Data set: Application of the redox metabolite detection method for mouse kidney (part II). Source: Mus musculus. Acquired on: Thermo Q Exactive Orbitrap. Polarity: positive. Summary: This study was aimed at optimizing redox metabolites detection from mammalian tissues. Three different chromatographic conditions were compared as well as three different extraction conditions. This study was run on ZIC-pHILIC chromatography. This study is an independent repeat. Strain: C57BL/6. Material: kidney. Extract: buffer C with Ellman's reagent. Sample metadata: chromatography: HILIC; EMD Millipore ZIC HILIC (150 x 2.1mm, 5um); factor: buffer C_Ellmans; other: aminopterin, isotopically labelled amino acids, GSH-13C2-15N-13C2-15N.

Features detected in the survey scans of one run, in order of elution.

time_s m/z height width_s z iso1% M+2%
251 380.964 2.4e5 25 - - -
251 350.986 2.3e5 13 - - -
251 367.006 1.8e5 22 - - -
251 293.104 1.6e5 20 - - -
251 383.994 1.4e5 14 - - -
251 267.987 1.2e5 25 - - -
251 103.751 1.2e5 17 - - -
251 354.285 1.1e5 13 - - -
251 74.060 8.0e4 10 - - -
253 337.031 4.5e5 93 1 19 -
253 830.905 2.0e5 67 - - -
253 251.077 1.7e5 20 - - -
253 149.117 1.2e5 95 - - -
253 260.185 9.8e4 12 - - -
253 209.117 9.0e4 10 - - -
254 491.983 6.2e5 49 - - -
254 210.043 5.0e5 14 - - -
254 264.107 2.1e5 16 - - -
254 275.160 1.4e5 19 - - -
254 421.960 1.3e5 41 - - -
254 730.166 1.3e5 13 - - -
254 463.146 1.1e5 23 - - -
256 268.123 2.2e5 10 - - -
256 172.060 1.8e5 15 - - -
256 233.914 1.4e5 12 - - -
256 158.081 1.4e5 14 - - -
256 271.111 1.2e5 16 - - -
256 400.973 1.0e5 12 - - -
256 90.659 7.4e4 39 - - -
256 81.617 6.8e4 15 - - -
257 191.048 6.9e5 19 - - -
257 268.089 6.5e5 27 - - -
257 160.133 2.8e5 22 - - -
257 90.548 2.3e5 67 - - -
257 406.208 2.0e5 27 - - -
257 372.077 1.7e5 13 - - -
257 90.546 1.7e5 67 - - -
257 204.087 1.4e5 76 - - -
257 364.989 1.4e5 19 - - -
257 160.097 1.3e5 16 - - -
257 340.102 1.3e5 19 - - -
257 113.060 1.1e5 103 - - -
257 238.107 1.1e5 16 - - -
257 112.076 8.3e4 29 - - -
259 398.977 6.4e5 17 - - -
259 488.395 4.1e5 67 - - -
259 229.957 1.7e5 15 - - -
259 789.619 1.1e5 63 - - -
259 227.102 7.0e4 12 - - -
259 250.086 6.8e4 13 - - -
260 260.160 9.2e5 25 1 13 -
260 219.134 7.6e5 33 - - -
260 273.144 4.7e5 17 1 17 -
260 262.176 4.0e5 17 - - -
260 186.076 3.7e5 32 - - -
260 736.576 3.4e5 32 - - -
260 220.114 3.0e5 17 - - -
260 234.133 2.5e5 17 - - -
260 347.102 2.4e5 22 - - -
260 475.953 1.9e5 42 - - -
260 355.005 1.8e5 20 - - -
260 316.150 1.7e5 20 - - -
260 245.113 1.7e5 15 - - -
260 832.585 1.4e5 32 - - -
260 733.557 1.1e5 33 - - -
260 815.696 1.1e5 58 - - -
260 764.523 1.1e5 31 - - -
260 756.553 9.1e4 29 - - -
260 78.174 8.3e4 44 - - -
260 74.097 7.8e4 13 - - -
260 845.180 7.5e4 13 - - -
260 812.544 7.5e4 20 - - -
260 831.572 7.2e4 13 - - -
260 127.075 6.2e4 20 - - -
262 436.931 3.5e5 47 - - -
262 184.097 1.8e5 19 - - -
262 780.269 1.7e5 22 2 81 -
262 199.108 1.5e5 15 - - -
262 258.109 1.4e5 20 - - -
262 254.094 1.1e5 32 - - -
262 255.097 8.5e4 12 - - -
262 763.600 6.4e4 32 - - -
263 202.107 5.2e5 16 - - -
263 160.079 1.6e5 25 - - -
263 459.975 1.4e5 41 - - -
263 876.801 1.3e5 60 - - -
263 366.141 1.3e5 17 - - -
263 489.398 1.3e5 60 - - -
263 324.091 1.2e5 17 - - -
263 290.207 1.2e5 16 - - -
263 400.342 1.2e5 36 - - -
263 215.103 1.2e5 38 - - -
263 291.172 1.1e5 12 - - -
263 132.065 1.1e5 38 - - -
263 205.086 8.9e4 34 - - -
263 131.162 8.5e4 13 - - -
263 850.785 8.1e4 54 - - -
263 172.080 8.0e4 13 - - -
263 380.182 7.5e4 9 - - -
263 790.538 6.6e4 12 - - -
263 157.097 6.6e4 20 - - -
264 177.106 4.4e5 29 - - -
264 435.939 4.1e5 47 - - -
264 246.114 1.9e5 15 - - -
264 265.175 1.8e5 16 - - -
264 744.590 1.3e5 29 - - -
264 293.207 1.2e5 15 - - -
264 665.791 1.1e5 35 - - -
264 903.819 1.0e5 45 - - -
264 240.171 9.3e4 19 - - -
264 785.653 7.8e4 41 - - -
264 812.671 7.3e4 28 - - -
264 81.618 7.3e4 34 - - -
266 242.100 3.8e5 19 - - -
266 259.201 1.9e5 31 - - -
266 243.134 1.2e5 28 - - -
266 240.036 1.1e5 20 - - -
267 171.076 8.6e5 25 - - -
267 143.081 5.0e5 20 - - -
267 130.050 4.6e5 20 - - -
267 311.164 2.4e5 93 - - -
267 835.604 2.1e5 31 1 75 -
267 764.559 1.8e5 36 - - -
267 318.202 1.1e5 19 - - -
267 369.149 9.8e4 20 - - -
267 112.039 9.0e4 17 - - -
267 89.618 8.2e4 31 - - -
267 521.343 7.5e4 19 - - -
267 833.588 7.4e4 17 - - -
267 127.039 7.1e4 13 - - -
269 271.092 3.0e5 22 - - -
269 136.021 1.8e5 7 - - -
269 381.187 1.4e5 23 - - -
269 790.574 1.2e5 29 1 66 -
269 795.603 1.2e5 38 - - -
269 438.060 1.2e5 19 - - -
269 127.112 8.7e4 51 - - -
269 462.063 7.0e4 13 - - -
270 720.590 1.5e5 41 1 60 -
270 769.594 7.6e4 31 - - -
270 878.814 7.5e4 45 - - -
270 244.191 6.3e4 29 - - -
272 289.055 9.4e5 20 - - -
272 137.059 5.7e5 19 - - -
272 157.170 3.0e5 33 - - -
272 125.096 2.2e5 28 - - -
272 172.116 2.1e5 194 - - -
272 119.035 1.7e5 17 - - -
272 545.461 1.6e5 77 - - -
272 226.180 1.5e5 67 - - -
272 780.554 1.4e5 41 1 58 -
272 820.620 1.3e5 26 - - -
272 816.591 1.2e5 26 - - -
272 766.573 9.9e4 33 - - -
272 382.207 9.4e4 28 - - -
272 376.096 9.4e4 15 - - -
272 874.785 8.2e4 50 - - -
272 248.113 7.9e4 45 - - -
272 764.616 7.8e4 6 - - -
272 804.553 7.6e4 10 - - -
272 848.770 7.6e4 20 - - -
272 544.340 6.4e4 15 - - -
272 576.411 6.4e4 12 - - -
272 177.148 6.3e4 12 - - -
272 741.526 6.3e4 16 - - -
273 239.139 8.8e5 124 - - -
273 260.149 6.5e5 20 1 16 -
273 203.103 4.4e5 25 - - -
273 391.284 4.3e5 215 - - -
273 360.213 2.9e5 23 - - -
273 525.375 1.9e5 39 - - -
273 474.010 1.8e5 31 - - -
273 450.933 1.8e5 35 - - -
273 297.181 1.6e5 25 - - -
273 572.489 1.4e5 79 - - -
273 902.817 1.4e5 54 - - -
273 830.570 1.3e5 26 - - -
273 747.609 1.2e5 57 - - -
273 665.290 1.2e5 47 - - -
273 145.170 1.1e5 85 - - -
273 209.059 9.5e4 25 - - -
273 115.087 7.8e4 20 - - -
273 448.291 6.9e4 7 - - -
273 778.574 6.8e4 26 - - -
273 245.059 6.5e4 15 - - -
275 334.113 3.8e5 17 - - -
275 811.668 1.5e5 54 - - -
275 496.939 1.5e5 54 - - -
275 446.121 8.9e4 18 - - -
275 706.538 7.7e4 23 - - -
275 322.295 7.4e4 19 - - -
276 600.016 4.3e5 47 1 24 17
276 246.145 2.9e5 79 - - -
276 345.087 1.2e5 29 - - -
276 290.058 1.1e5 19 - - -
276 217.082 9.2e4 13 - - -
278 173.092 1.5e5 25 - - -
278 198.112 6.4e4 15 - - -
279 215.139 1.1e5 48 - - -
279 193.064 8.0e4 19 - - -
